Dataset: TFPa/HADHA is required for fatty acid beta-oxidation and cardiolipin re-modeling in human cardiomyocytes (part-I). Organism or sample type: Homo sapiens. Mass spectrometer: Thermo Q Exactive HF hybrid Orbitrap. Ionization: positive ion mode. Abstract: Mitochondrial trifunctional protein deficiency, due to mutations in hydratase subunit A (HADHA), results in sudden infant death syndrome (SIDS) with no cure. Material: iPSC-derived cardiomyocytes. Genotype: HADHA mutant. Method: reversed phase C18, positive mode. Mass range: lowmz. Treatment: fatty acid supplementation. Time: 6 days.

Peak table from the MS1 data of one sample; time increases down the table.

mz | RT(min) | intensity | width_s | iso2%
159.0267 | 11.00 | 1.1e5 | 11 | -
150.0233 | 11.00 | 7.7e4 | 4 | -
122.0964 | 11.00 | 6.5e4 | 8 | -
186.1855 | 11.00 | 5.6e4 | 3 | -
213.2324 | 11.01 | 2.1e5 | 3 | -
196.1794 | 11.01 | 1.7e5 | 3 | -
277.8815 | 11.01 | 7.0e4 | 3 | -
233.9132 | 11.01 | 5.2e4 | 3 | -
353.9858 | 11.01 | 4.9e4 | 5 | -
335.8686 | 11.02 | 1.1e5 | 10 | -
214.0623 | 11.02 | 8.3e4 | 5 | -
151.0965 | 11.02 | 5.5e4 | 17 | -
130.1319 | 11.02 | 5.1e4 | 8 | -
196.1591 | 11.03 | 1.7e5 | 6 | -
274.8814 | 11.03 | 1.4e5 | 3 | -
164.9300 | 11.03 | 1.2e5 | 3 | -
494.4120 | 11.03 | 5.5e4 | 3 | -
750.5576 | 11.04 | 2.2e5 | 6 | -
223.8837 | 11.04 | 1.3e5 | 2 | -
157.1699 | 11.04 | 1.2e5 | 6 | -
341.7982 | 11.04 | 1.2e5 | 7 | -
186.0445 | 11.04 | 4.8e4 | 3 | -
156.1383 | 11.04 | 1.3e5 | 4 | -
196.1801 | 11.05 | 1.8e5 | 4 | -
374.7348 | 11.05 | 7.3e4 | 9 | -
506.4205 | 11.05 | 5.3e4 | 3 | -
300.2020 | 11.05 | 5.1e4 | 3 | -
187.1262 | 11.06 | 1.1e5 | 9 | -
803.5431 | 11.06 | 6.8e4 | 5 | -
284.2778 | 11.06 | 6.4e4 | 3 | -
188.0614 | 11.06 | 5.6e4 | 7 | -
538.3981 | 11.06 | 5.5e4 | 5 | -
170.1175 | 11.06 | 5.3e4 | 9 | -
751.5612 | 11.07 | 1.4e5 | 4 | -
437.3454 | 11.07 | 1.3e5 | 9 | -
399.7571 | 11.07 | 5.9e4 | 7 | -
342.1678 | 11.08 | 2.1e5 | 6 | -
391.2995 | 11.08 | 7.8e4 | 15 | -
214.1462 | 11.09 | 2.0e5 | 4 | -
279.1357 | 11.09 | 1.6e5 | 4 | -
214.0646 | 11.09 | 1.3e5 | 4 | -
167.1541 | 11.09 | 6.3e4 | 3 | -
218.1210 | 11.09 | 6.2e4 | 8 | -
199.1826 | 11.09 | 5.6e4 | 7 | -
189.0732 | 11.09 | 1.8e5 | 4 | -
857.7564 | 11.09 | 1.3e5 | 5 | -
764.5733 | 11.09 | 5.3e4 | 6 | -
935.8020 | 11.11 | 6.7e4 | 4 | -
273.5480 | 11.11 | 4.9e4 | 4 | -
930.8476 | 11.12 | 1.7e5 | 5 | -
179.1433 | 11.12 | 6.6e4 | 5 | -
214.9526 | 11.12 | 2.0e5 | 4 | -
158.1903 | 11.12 | 7.5e4 | 15 | -
161.0068 | 11.12 | 5.7e4 | 7 | -
520.4361 | 11.13 | 7.2e4 | 13 | -
161.1171 | 11.13 | 6.1e4 | 15 | -
213.2319 | 11.13 | 2.2e5 | 4 | -
212.1972 | 11.13 | 6.8e4 | 14 | -
533.4417 | 11.13 | 6.0e4 | 2 | -
196.1803 | 11.14 | 1.9e5 | 8 | -
408.3104 | 11.14 | 1.2e5 | 4 | -
931.8485 | 11.14 | 1.2e5 | 4 | -
288.9218 | 11.14 | 1.2e5 | 5 | -
178.1228 | 11.14 | 6.4e4 | 6 | -
430.6968 | 11.14 | 5.6e4 | 12 | -
152.0473 | 11.15 | 1.9e5 | 9 | -
449.3373 | 11.15 | 7.4e4 | 11 | -
243.9416 | 11.16 | 1.4e5 | 9 | -
264.8524 | 11.16 | 1.3e5 | 4 | -
502.3164 | 11.16 | 1.2e5 | 2 | -
228.2325 | 11.16 | 6.9e4 | 4 | -
282.2794 | 11.16 | 5.1e4 | 7 | -
243.0193 | 11.17 | 1.2e5 | 3 | -
339.8015 | 11.17 | 7.0e4 | 4 | -
170.0271 | 11.17 | 5.9e4 | 12 | -
214.0329 | 11.17 | 2.1e5 | 7 | -
158.9641 | 11.17 | 1.7e5 | 9 | -
232.1139 | 11.17 | 7.4e4 | 4 | -
233.9132 | 11.17 | 5.8e4 | 6 | -
692.4213 | 11.18 | 2.3e5 | 3 | -
228.1961 | 11.18 | 1.3e5 | 5 | -
279.1870 | 11.18 | 9.9e4 | 2 | -
187.1261 | 11.18 | 7.0e4 | 2 | -
369.1271 | 11.18 | 5.5e4 | 6 | -
207.0916 | 11.18 | 5.3e4 | 4 | -
192.0735 | 11.19 | 2.4e5 | 2 | -
342.1676 | 11.19 | 1.7e5 | 4 | -
165.1136 | 11.19 | 1.2e5 | 7 | -
218.1517 | 11.19 | 7.1e4 | 5 | -
410.8563 | 11.19 | 6.7e4 | 10 | -
803.5433 | 11.19 | 6.6e4 | 4 | -
128.9535 | 11.19 | 6.6e4 | 13 | -
122.0965 | 11.19 | 5.9e4 | 9 | -
334.8373 | 11.19 | 5.2e4 | 3 | -
164.9299 | 11.19 | 1.2e5 | 4 | -
312.7821 | 11.19 | 1.1e5 | 16 | -
362.0178 | 11.19 | 7.1e4 | 5 | -
142.1226 | 11.19 | 5.8e4 | 5 | -
214.0689 | 11.21 | 2.4e5 | 3 | -
142.9964 | 11.21 | 2.1e5 | 4 | -
